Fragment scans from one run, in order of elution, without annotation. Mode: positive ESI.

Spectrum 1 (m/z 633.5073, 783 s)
No.,Mass,I
1,83.0837,63
2,271.2309,153
3,369.3563,64
4,527.4774,195
5,528.4892,76
6,544.4850,76
7,612.5129,101
8,613.5073,111
9,630.3296,75
10,630.5176,1000
11,631.4189,89
12,631.4792,295
13,631.5163,382
14,633.5079,555

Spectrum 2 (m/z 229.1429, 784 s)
No.,Mass,I
1,141.9829,115
2,167.0660,51
3,175.1505,64
4,182.9750,42
5,184.8832,88
6,186.9768,42
7,229.1430,1000

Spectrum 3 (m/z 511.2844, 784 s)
No.,Mass,I
1,127.1476,50
2,142.9397,1000
3,160.9505,94
4,236.2406,196
5,237.2434,33
6,238.2103,38
7,254.2504,38
8,264.2732,194
9,340.2487,46
10,492.4779,294
11,492.6560,39
12,493.4945,111
13,508.3341,51
14,511.2825,178

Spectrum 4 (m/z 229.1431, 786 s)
No.,Mass,I
1,119.9796,88
2,145.9534,58
3,146.9512,48
4,148.0847,67
5,149.0776,53
6,160.1138,69
7,161.0155,44
8,163.9538,60
9,186.9850,30
10,189.1196,41
11,213.1035,67
12,229.1415,1000

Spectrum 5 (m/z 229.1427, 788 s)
No.,Mass,I
1,119.0593,67
2,119.9748,108
3,120.8640,35
4,155.9757,102
5,163.9621,89
6,173.9571,102
7,229.1431,1000

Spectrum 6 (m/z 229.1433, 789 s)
No.,Mass,I
1,115.9616,93
2,119.9757,171
3,134.0983,74
4,142.9885,97
5,145.9537,119
6,163.9659,71
7,168.0714,74
8,184.8913,160
9,187.9805,89
10,189.1151,242
11,198.9738,71
12,211.1206,204
13,225.9274,93
14,229.1416,1000

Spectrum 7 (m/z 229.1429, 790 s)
No.,Mass,I
1,90.0576,91
2,101.0711,63
3,130.0890,55
4,141.9848,77
5,145.9569,113
6,157.1370,71
7,163.9625,137
8,182.9847,85
9,184.8327,88
10,186.9798,121
11,189.1141,69
12,194.1567,71
13,212.1251,66
14,229.1428,1000

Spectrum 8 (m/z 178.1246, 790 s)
No.,Mass,I
1,77.0032,106
2,109.0751,82
3,135.0573,78
4,136.0854,45
5,178.1233,1000

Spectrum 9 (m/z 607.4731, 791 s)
No.,Mass,I
1,245.2302,156
2,263.2372,174
3,330.2590,163
4,331.2530,119
5,491.4102,143
6,501.4682,157
7,571.5060,137
8,587.5043,135
9,589.5187,561
10,590.5221,150
11,604.5109,250
12,605.4489,841
13,605.5092,404
14,607.4662,1000

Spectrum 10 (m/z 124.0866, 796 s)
No.,Mass,I
1,123.0844,121
2,123.9625,52
3,124.0370,98
4,124.0868,1000

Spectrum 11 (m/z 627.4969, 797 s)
No.,Mass,I
1,81.0727,54
2,186.1435,54
3,294.2488,58
4,317.3018,83
5,335.2651,62
6,351.1695,56
7,361.2247,69
8,365.2214,75
9,515.4882,58
10,593.1138,58
11,609.5029,106
12,613.5173,85
13,625.4814,165
14,627.4919,1000

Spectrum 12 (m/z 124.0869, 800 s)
No.,Mass,I
1,123.0563,53
2,123.0870,230
3,123.9642,62
4,124.0354,112
5,124.0875,1000

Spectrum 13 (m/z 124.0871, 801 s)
No.,Mass,I
1,121.0751,35
2,124.0879,1000

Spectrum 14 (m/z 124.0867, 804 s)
No.,Mass,I
1,82.0623,35
2,124.0870,1000

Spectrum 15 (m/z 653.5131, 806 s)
No.,Mass,I
1,91.0498,35
2,181.1263,29
3,188.0795,33
4,280.2599,37
5,346.2518,157
6,358.2411,32
7,570.5096,30
8,584.4930,45
9,635.5422,33
10,650.4658,33
11,650.5553,43
12,651.4977,307
13,651.5776,53
14,653.5155,1000

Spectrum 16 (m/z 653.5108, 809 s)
No.,Mass,I
1,91.0350,28
2,173.1017,30
3,265.2607,34
4,317.2131,37
5,344.2311,63
6,346.2456,138
7,347.2560,29
8,375.3578,29
9,554.5176,30
10,587.4350,35
11,588.4396,57
12,592.5311,33
13,651.4991,465
14,653.5173,1000

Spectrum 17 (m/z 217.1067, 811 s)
No.,Mass,I
1,136.0852,70
2,146.0567,43
3,153.8686,65
4,173.1048,45
5,185.0736,70
6,207.1934,108
7,217.1038,1000

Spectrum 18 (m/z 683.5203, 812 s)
No.,Mass,I
1,174.0627,45
2,193.2040,38
3,226.0957,40
4,263.1642,44
5,307.2665,42
6,318.0992,35
7,324.2001,34
8,347.2600,35
9,485.3762,46
10,511.2716,36
11,680.5159,96
12,680.5728,86
13,681.5086,123
14,683.5226,1000

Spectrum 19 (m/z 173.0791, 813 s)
No.,Mass,I
1,128.1070,64
2,130.0643,327
3,133.9303,61
4,150.9797,98
5,153.9406,51
6,173.0812,1000

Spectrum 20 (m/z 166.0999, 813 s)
No.,Mass,I
1,80.9454,50
2,120.0807,103
3,124.0864,347
4,148.0823,56
5,166.0976,1000

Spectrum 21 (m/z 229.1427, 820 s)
No.,Mass,I
1,118.9672,39
2,119.9724,59
3,123.0988,50
4,124.0852,81
5,130.0758,55
6,147.9550,31
7,149.0682,35
8,158.9640,39
9,163.9661,72
10,184.8896,26
11,185.2113,50
12,186.9828,116
13,189.1162,107
14,229.1424,1000

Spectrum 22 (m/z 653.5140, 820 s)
No.,Mass,I
1,334.6861,29
2,344.2007,26
3,344.2354,78
4,345.2428,78
5,346.2553,75
6,348.2010,27
7,587.5475,29
8,589.4624,50
9,622.3118,24
10,651.4332,44
11,651.4944,408
12,651.7706,34
13,651.9971,47
14,653.5100,1000

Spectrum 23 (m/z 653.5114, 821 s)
No.,Mass,I
1,189.1277,40
2,232.1058,29
3,275.1784,50
4,287.1689,30
5,295.2040,37
6,344.2325,127
7,345.2291,52
8,346.2399,46
9,348.2657,54
10,374.2691,41
11,589.4657,41
12,628.7694,32
13,651.4995,427
14,653.5094,1000

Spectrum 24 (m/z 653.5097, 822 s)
No.,Mass,I
1,162.9061,23
2,181.0877,23
3,266.9948,26
4,287.1625,43
5,344.2321,56
6,346.2462,31
7,588.5328,26
8,590.4603,43
9,629.4324,26
10,631.1135,24
11,639.5386,31
12,650.4918,30
13,651.4963,280
14,653.5141,1000

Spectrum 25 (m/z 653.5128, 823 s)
No.,Mass,I
1,166.0970,23
2,225.1276,28
3,344.2314,57
4,346.2397,33
5,350.2157,22
6,523.4567,24
7,589.4571,29
8,639.5397,26
9,639.8723,26
10,650.4642,27
11,650.5063,27
12,651.5005,362
13,651.9524,24
14,653.5106,1000

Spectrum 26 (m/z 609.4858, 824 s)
No.,Mass,I
1,263.1602,72
2,264.2751,50
3,330.2522,76
4,331.2623,64
5,370.2378,121
6,509.3911,54
7,589.7681,46
8,590.5570,78
9,596.5455,60
10,606.4609,92
11,607.3828,60
12,607.4641,197
13,607.5129,79
14,609.4831,1000

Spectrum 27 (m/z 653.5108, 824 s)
No.,Mass,I
1,110.0294,19
2,180.1117,23
3,275.1316,17
4,344.2364,78
5,345.2364,20
6,346.2463,58
7,347.2405,18
8,567.4778,18
9,592.5565,23
10,630.0473,20
11,637.5118,22
12,651.4225,18
13,651.4927,294
14,653.5120,1000

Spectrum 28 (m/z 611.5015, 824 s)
No.,Mass,I
1,135.1125,55
2,263.1671,167
3,302.2248,47
4,330.2512,72
5,370.2350,139
6,371.2421,71
7,469.3538,42
8,511.4067,44
9,571.2761,50
10,608.4160,232
11,608.4689,164
12,609.4269,117
13,609.4843,1000
14,611.5015,829

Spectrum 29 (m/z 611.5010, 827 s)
No.,Mass,I
1,119.0885,73
2,125.1017,47
3,166.1305,51
4,263.1632,47
5,264.2785,57
6,302.2229,56
7,309.2825,53
8,329.2582,51
9,331.2561,60
10,370.2361,142
11,608.4170,881
12,609.4254,363
13,609.4810,772
14,611.4958,1000

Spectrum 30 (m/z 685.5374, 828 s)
No.,Mass,I
1,97.0775,23
2,101.0723,107
3,203.0234,22
4,263.1599,26
5,445.3696,29
6,586.4265,20
7,595.5426,20
8,631.4636,27
9,666.6279,20
10,680.4026,24
11,682.5342,37
12,682.5857,20
13,683.5344,150
14,685.5364,1000

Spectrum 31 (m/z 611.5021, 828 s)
No.,Mass,I
1,187.1515,60
2,263.1607,51
3,302.2271,31
4,321.2833,40
5,329.2514,30
6,370.2411,166
7,471.3732,39
8,480.0535,35
9,608.4227,610
10,608.4971,45
11,609.3083,31
12,609.4269,333
13,609.4862,950
14,611.5008,1000

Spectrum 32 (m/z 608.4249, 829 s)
No.,Mass,I
1,80.0592,62
2,123.1213,56
3,154.1769,63
4,199.0769,52
5,227.1049,54
6,330.2510,71
7,370.2398,119
8,587.4893,56
9,589.5257,71
10,590.5182,60
11,592.3949,60
12,600.7935,54
13,605.4512,255
14,608.4263,1000

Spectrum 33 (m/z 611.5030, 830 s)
No.,Mass,I
1,153.1334,34
2,173.1311,31
3,302.2183,90
4,330.2548,85
5,370.2377,73
6,471.3752,37
7,472.3814,43
8,507.7280,30
9,608.4221,267
10,608.4758,36
11,609.3422,29
12,609.4255,138
13,609.4867,705
14,611.5029,1000

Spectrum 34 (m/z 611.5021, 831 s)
No.,Mass,I
1,133.1040,28
2,147.1157,34
3,152.1173,29
4,247.1239,34
5,273.1926,28
6,281.2453,28
7,330.2536,71
8,356.3229,29
9,471.3863,30
10,577.4058,28
11,608.4196,124
12,609.4823,401
13,609.5753,35
14,611.5042,1000

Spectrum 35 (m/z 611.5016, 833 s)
No.,Mass,I
1,133.0997,16
2,256.8680,15
3,313.2753,34
4,435.4434,16
5,511.4122,20
6,573.5153,15
7,608.4196,81
8,608.4678,35
9,608.5252,26
10,608.5661,31
11,609.4252,60
12,609.4891,385
13,609.5623,15
14,611.5039,1000

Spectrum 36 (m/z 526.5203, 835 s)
No.,Mass,I
1,158.9147,49
2,193.9075,53
3,270.2828,96
4,271.2829,105
5,282.2823,139
6,284.2903,49
7,300.2932,211
8,322.3219,53
9,328.3245,74
10,506.5017,72
11,508.3866,55
12,523.5946,197
13,524.5224,84
14,526.5165,1000

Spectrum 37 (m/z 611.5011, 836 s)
No.,Mass,I
1,160.0862,25
2,263.1631,54
3,293.2878,31
4,330.2549,63
5,331.2496,24
6,353.3107,72
7,393.3094,33
8,395.0722,26
9,501.5190,29
10,608.4277,39
11,608.4712,68
12,609.3417,34
13,609.4863,446
14,611.5024,1000

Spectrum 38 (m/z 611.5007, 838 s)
No.,Mass,I
1,83.0837,35
2,118.0779,35
3,263.1614,80
4,289.2190,37
5,353.2936,54
6,370.2397,35
7,498.4081,43
8,568.4836,38
9,592.5768,48
10,608.4720,132
11,609.3503,43
12,609.4854,969
13,609.8519,38
14,611.4996,1000

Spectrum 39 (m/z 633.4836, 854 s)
No.,Mass,I
1,116.9882,40
2,122.0583,38
3,204.0895,56
4,261.2142,47
5,267.1381,53
6,324.2132,47
7,562.5220,139
8,563.4421,74
9,565.4557,155
10,630.5248,189
11,630.8619,40
12,631.4708,518
13,631.5317,460
14,633.4853,1000

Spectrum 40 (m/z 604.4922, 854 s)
No.,Mass,I
1,173.0154,51
2,197.0661,24
3,277.2204,24
4,528.3792,35
5,536.3354,32
6,540.4581,30
7,555.1293,34
8,555.5000,24
9,565.4604,100
10,566.4671,68
11,601.4888,27
12,601.5257,48
13,602.5105,37
14,604.4966,1000

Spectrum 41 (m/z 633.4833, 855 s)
No.,Mass,I
1,227.1046,44
2,562.5170,109
3,563.5289,58
4,565.4609,134
5,566.4509,80
6,578.4554,42
7,592.4841,42
8,613.5275,46
9,630.5255,60
10,630.6567,44
11,631.3858,44
12,631.4706,368
13,631.5312,322
14,633.4877,1000

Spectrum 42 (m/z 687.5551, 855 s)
No.,Mass,I
1,101.0685,41
2,263.1633,56
3,310.1328,35
4,626.4999,37
5,633.4932,37
6,667.4595,209
7,667.7965,160
8,668.4614,43
9,684.5052,68
10,684.5701,42
11,684.9322,37
12,685.4469,89
13,685.5410,664
14,687.5576,1000

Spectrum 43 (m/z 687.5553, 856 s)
No.,Mass,I
1,223.1263,33
2,241.1234,35
3,295.1888,29
4,667.4640,97
5,667.7897,161
6,668.1317,76
7,684.3856,37
8,684.4453,56
9,684.5034,99
10,684.5491,56
11,685.4056,33
12,685.4634,42
13,685.5397,468
14,687.5532,1000

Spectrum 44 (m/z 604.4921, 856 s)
No.,Mass,I
1,80.9440,44
2,116.0824,54
3,280.1344,54
4,376.2133,73
5,539.4606,50
6,543.4871,44
7,565.4185,48
8,565.4625,158
9,601.3599,44
10,601.4398,73
11,601.5248,51
12,602.4459,54
13,602.5354,54
14,604.4922,1000

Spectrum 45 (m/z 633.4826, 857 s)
No.,Mass,I
1,307.2664,26
2,328.2342,27
3,562.5192,26
4,563.5308,29
5,564.4337,36
6,565.4661,119
7,566.4619,79
8,604.5580,24
9,630.4626,33
10,630.5129,97
11,631.3973,36
12,631.4691,247
13,631.5239,283
14,633.4830,1000

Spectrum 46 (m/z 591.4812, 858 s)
No.,Mass,I
1,125.0961,85
2,145.1046,132
3,149.1248,77
4,189.1673,88
5,243.1754,83
6,257.2528,74
7,306.3149,102
8,307.2773,110
9,310.2592,83
10,492.4582,80
11,571.5224,118
12,588.5056,1000
13,589.4590,573
14,589.5219,984

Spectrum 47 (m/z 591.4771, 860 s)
No.,Mass,I
1,123.1149,54
2,125.0936,35
3,195.1610,35
4,203.1336,36
5,223.2387,42
6,241.1998,54
7,433.3941,38
8,572.5103,44
9,586.8266,35
10,588.5120,364
11,589.3731,52
12,589.4484,126
13,589.5162,506
14,591.4763,1000

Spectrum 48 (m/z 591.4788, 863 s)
No.,Mass,I
1,141.0905,67
2,189.1694,53
3,310.3337,42
4,405.3702,53
5,411.8313,48
6,525.4471,39
7,543.4714,53
8,571.5121,100
9,588.0357,43
10,588.5037,220
11,589.3876,69
12,589.4559,199
13,589.5205,699
14,591.4794,1000

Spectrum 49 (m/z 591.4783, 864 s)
No.,Mass,I
1,181.0543,38
2,335.2932,41
3,353.6939,46
4,363.3084,44
5,526.4960,41
6,571.4960,57
7,572.5107,56
8,574.5471,40
9,588.3984,56
10,588.5079,391
11,589.4051,90
12,589.4709,100
13,589.5256,420
14,591.4767,1000

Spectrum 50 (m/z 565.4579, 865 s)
No.,Mass,I
1,195.1570,41
2,262.1010,34
3,282.2831,34
4,285.3045,36
5,503.4784,49
6,526.4361,34
7,545.4993,34
8,546.4983,50
9,547.5222,38
10,548.5396,40
11,562.5268,64
12,563.2972,37
13,563.3829,65
14,565.4593,1000

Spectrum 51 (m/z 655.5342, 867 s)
No.,Mass,I
1,249.1583,48
2,296.7579,53
3,346.2548,60
4,438.2938,40
5,447.2968,43
6,467.1042,42
7,525.3600,42
8,569.4860,47
9,591.3655,35
10,591.4711,197
11,592.4822,80
12,652.5292,76
13,653.5157,700
14,655.5305,1000

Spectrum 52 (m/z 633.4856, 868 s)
No.,Mass,I
1,131.0086,22
2,145.0227,22
3,227.1011,34
4,241.1206,39
5,267.1343,67
6,293.2581,21
7,324.2069,91
8,565.4653,83
9,567.4706,40
10,568.4834,30
11,630.5379,26
12,631.4307,23
13,631.5204,85
14,633.4863,1000

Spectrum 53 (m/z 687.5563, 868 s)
No.,Mass,I
1,158.1219,29
2,263.1641,113
3,379.2510,29
4,613.5245,35
5,633.4869,52
6,667.4637,44
7,667.7906,36
8,668.1226,38
9,678.2205,32
10,683.5573,38
11,684.5583,82
12,685.4849,61
13,685.5405,82
14,687.5558,1000

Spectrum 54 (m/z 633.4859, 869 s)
No.,Mass,I
1,226.9524,24
2,227.1015,45
3,241.1232,35
4,267.1371,44
5,324.2061,88
6,326.2234,72
7,415.8633,24
8,565.4622,99
9,566.4589,20
10,567.4720,83
11,630.5406,25
12,631.4396,36
13,631.5333,105
14,633.4864,1000

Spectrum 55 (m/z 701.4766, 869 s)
No.,Mass,I
1,113.0975,68
2,174.0634,74
3,228.1074,60
4,267.1346,110
5,324.2083,132
6,326.2244,60
7,565.4459,104
8,633.4885,1000
9,634.4915,594
10,698.4604,77
11,699.5069,60
12,699.5743,98
13,699.9550,62
14,701.4722,511

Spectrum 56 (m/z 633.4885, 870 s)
No.,Mass,I
1,116.9958,19
2,145.0232,22
3,227.1059,40
4,241.1191,25
5,267.1363,58
6,324.2078,57
7,325.2123,20
8,326.2217,45
9,565.4552,48
10,567.4763,56
11,630.5086,20
12,631.4656,51
13,631.5304,101
14,633.4872,1000

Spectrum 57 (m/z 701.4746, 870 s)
No.,Mass,I
1,137.1334,50
2,227.0809,54
3,255.1348,77
4,267.1343,96
5,325.2068,50
6,565.4584,65
7,567.4825,86
8,568.4963,61
9,633.4850,1000
10,634.4871,669
11,635.4872,124
12,662.5120,50
13,699.5581,105
14,701.4705,540

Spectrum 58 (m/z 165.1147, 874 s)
No.,Mass,I
1,107.0631,85
2,124.0453,72
3,124.0859,606
4,124.1114,92
5,125.0865,239
6,148.0892,171
7,165.1135,1000

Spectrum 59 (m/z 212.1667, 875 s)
No.,Mass,I
1,130.0855,1000
2,146.0607,95
3,169.1029,50
4,170.1932,183
5,171.1919,141
6,210.1154,69
7,212.1646,656

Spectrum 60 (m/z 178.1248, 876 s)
No.,Mass,I
1,91.0511,112
2,119.0507,120
3,123.0770,68
4,136.0842,54
5,137.1035,80
6,162.1010,56
7,178.1258,1000

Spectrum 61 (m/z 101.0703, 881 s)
No.,Mass,I
1,84.9958,25
2,89.0021,150
3,90.0032,43
4,93.9882,15
5,97.0100,50
6,98.0070,130
7,101.0704,1000

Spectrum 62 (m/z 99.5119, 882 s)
No.,Mass,I
1,74.9363,46
2,76.9268,27
3,77.9914,28
4,78.9981,109
5,83.9968,27
6,87.0035,313
7,88.0030,454
8,89.0020,58
9,89.9501,33
10,91.0087,44
11,92.9339,33
12,96.0083,163
13,97.0085,1000
14,98.0065,158

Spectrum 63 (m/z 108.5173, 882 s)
No.,Mass,I
1,78.0000,268
2,82.9952,129
3,86.0028,121
4,87.0044,551
5,88.0012,81
6,89.9498,103
7,96.0088,702
8,97.0090,232
9,98.0130,1000
10,105.0145,114
11,106.8617,74

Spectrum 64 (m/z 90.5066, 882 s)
No.,Mass,I
1,77.9972,284
2,78.9991,130
3,79.9984,52
4,82.0134,43
5,83.9953,58
6,87.0040,982
7,87.0472,34
8,88.0035,1000
9,88.9993,118

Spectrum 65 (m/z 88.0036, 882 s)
No.,Mass,I
1,77.9992,1000
2,88.0040,380

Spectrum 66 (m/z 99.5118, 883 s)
No.,Mass,I
1,77.9984,105
2,78.9981,259
3,83.9979,35
4,84.9937,33
5,87.0023,424
6,88.0031,569
7,88.0354,63
8,89.0017,82
9,91.0073,43
10,92.9918,32
11,96.0087,292
12,97.0088,1000
13,98.0064,248

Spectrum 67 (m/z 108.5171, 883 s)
No.,Mass,I
1,74.9940,101
2,77.0000,88
3,77.9980,740
4,85.0056,88
5,86.0062,176
6,87.0015,1000
7,88.0043,91
8,89.0089,135
9,95.0154,189
10,96.0089,939
11,97.0099,61
12,98.0137,456
13,98.9501,176
14,106.0164,91

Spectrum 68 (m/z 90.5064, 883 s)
No.,Mass,I
1,77.9976,157
2,78.0582,27
3,78.9982,36
4,79.0164,30
5,79.9920,43
6,87.0029,1000
7,88.0035,837
8,89.0001,121

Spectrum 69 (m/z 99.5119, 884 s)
No.,Mass,I
1,77.9971,539
2,78.9977,165
3,87.0025,1000
4,88.0031,732
5,88.0236,247
6,88.9986,90
7,90.0082,59
8,90.9441,111
9,91.0049,67
10,96.0084,611
11,97.0092,899
12,98.0066,335

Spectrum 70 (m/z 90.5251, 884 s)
No.,Mass,I
1,77.9969,130
2,78.9975,52
3,79.0168,19
4,82.9966,47
5,84.9927,22
6,85.9979,20
7,87.0032,1000
8,88.0041,316
9,88.0220,127
10,89.0006,51

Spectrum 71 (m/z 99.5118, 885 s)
No.,Mass,I
1,78.0055,110
2,78.9958,146
3,83.9951,73
4,86.9012,66
5,87.0044,655
6,88.0027,619
7,88.0918,39
8,89.0018,64
9,93.0017,78
10,96.0084,290
11,97.0088,1000
12,97.0272,126
13,97.9979,73

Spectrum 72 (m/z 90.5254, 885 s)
No.,Mass,I
1,74.9997,15
2,77.9976,217
3,79.0001,23
4,79.0179,54
5,81.9308,21
6,82.9955,58
7,87.0029,1000
8,88.0033,246
9,88.0221,161

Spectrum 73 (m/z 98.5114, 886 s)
No.,Mass,I
1,74.9405,36
2,77.9973,164
3,83.9953,54
4,87.0037,1000
5,87.8899,98
6,88.0028,226
7,88.0259,125
8,88.0803,36
9,90.9451,60
10,92.9416,60
11,96.0082,458
12,97.0087,301

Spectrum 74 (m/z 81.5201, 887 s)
No.,Mass,I
1,75.0088,27
2,75.0894,24
3,76.5147,441
4,76.5615,10
5,77.5179,30
6,79.0168,1000
7,79.5186,51

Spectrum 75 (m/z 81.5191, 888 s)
No.,Mass,I
1,75.0088,42
2,79.0166,1000
3,79.0447,22

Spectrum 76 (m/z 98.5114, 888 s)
No.,Mass,I
1,77.0111,84
2,77.9953,61
3,78.9974,84
4,82.9946,71
5,87.0029,1000
6,88.0070,86
7,89.0032,68
8,90.9238,53
9,95.0273,101
10,96.0085,544
11,97.0071,160

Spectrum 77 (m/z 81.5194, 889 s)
No.,Mass,I
1,79.0166,1000
2,79.0540,34
3,80.0151,46

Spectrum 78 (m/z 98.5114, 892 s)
No.,Mass,I
1,77.0148,24
2,77.9970,273
3,82.9958,33
4,86.0061,27
5,87.0034,1000
6,88.0222,31
7,88.9298,21
8,96.0093,471
9,97.0066,21

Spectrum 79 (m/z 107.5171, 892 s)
No.,Mass,I
1,75.0071,107
2,76.9990,188
3,81.9961,132
4,84.0143,127
5,86.0048,1000
6,86.0250,249
7,93.0196,746
8,97.9523,132
9,102.0266,208

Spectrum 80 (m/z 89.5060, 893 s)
No.,Mass,I
1,77.0007,14
2,77.9974,163
3,82.9964,42
4,86.0052,130
5,87.0030,1000
6,87.0903,15

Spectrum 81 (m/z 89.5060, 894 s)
No.,Mass,I
1,77.0000,49
2,77.9974,164
3,82.9950,41
4,86.0055,126
5,87.0034,1000
6,88.0019,12

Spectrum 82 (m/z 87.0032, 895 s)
No.,Mass,I
1,84.0169,1000
2,87.0021,544

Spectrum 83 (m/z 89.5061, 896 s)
No.,Mass,I
1,77.9975,173
2,79.0182,14
3,82.9942,16
4,86.0054,118
5,87.0031,1000

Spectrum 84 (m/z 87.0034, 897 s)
No.,Mass,I
1,74.9389,15
2,76.9331,12
3,76.9986,12
4,77.9984,262
5,78.9980,18
6,81.9992,12
7,82.9959,74
8,84.0142,18
9,84.9590,104
10,87.0032,1000

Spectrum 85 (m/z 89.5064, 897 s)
No.,Mass,I
1,77.0010,14
2,77.9976,147
3,79.0182,13
4,82.9953,23
5,86.0051,28
6,87.0033,1000
7,88.0042,17

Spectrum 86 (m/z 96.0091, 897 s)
No.,Mass,I
1,75.0094,31
2,77.9978,157
3,82.9951,35
4,85.0070,43
5,86.0053,183
6,87.0031,1000
7,88.9515,31
8,90.9480,179
9,93.0189,74
10,94.0641,74
11,96.0090,366

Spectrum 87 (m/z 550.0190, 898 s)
No.,Mass,I
1,115.9604,268
2,133.9690,129
3,166.9414,93
4,525.9936,98
5,526.5133,93
6,526.9952,1000
7,527.5074,299
8,527.9942,97
9,537.4991,169
10,538.5016,915
11,538.9931,219
12,539.5051,247
13,539.9960,101
14,540.5014,94

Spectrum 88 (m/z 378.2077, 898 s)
No.,Mass,I
1,82.9555,103
2,90.9446,150
3,153.0144,97
4,161.0039,159
5,195.0050,118
6,202.9750,109
7,280.8578,112
8,335.1684,500
9,336.1738,153
10,337.1866,424
11,339.2335,112
12,354.8167,103
13,355.1952,1000
14,356.1877,309

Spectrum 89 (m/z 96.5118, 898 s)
No.,Mass,I
1,74.9417,42
2,75.0086,38
3,77.9976,312
4,81.9369,53
5,82.9957,42
6,86.0041,228
7,86.0933,59
8,87.0039,1000
9,87.0455,29
10,88.0056,33
11,88.9502,97
12,89.9613,33
13,90.9456,154
14,95.0100,43

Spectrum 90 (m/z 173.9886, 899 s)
No.,Mass,I
1,90.9477,294
2,113.9665,204
3,130.9689,278
4,131.9296,529
5,131.9503,700
6,132.9597,289
7,149.9417,477
8,149.9627,1000
9,150.0121,327
10,150.9673,324
11,151.9360,226
12,155.9755,526
13,159.9705,253
14,167.9702,537

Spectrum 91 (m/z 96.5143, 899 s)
No.,Mass,I
1,75.0035,37
2,77.9977,73
3,79.9495,27
4,82.0186,33
5,85.0057,25
6,85.9442,23
7,86.0057,114
8,87.0033,1000
9,87.0435,14
10,87.0607,37
11,90.9467,105

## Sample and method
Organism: Mus musculus
Mass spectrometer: maXis
Preparation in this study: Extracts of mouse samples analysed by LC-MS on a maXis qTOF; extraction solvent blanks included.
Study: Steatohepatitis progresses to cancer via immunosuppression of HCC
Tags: HCC, NAFLD, NASH
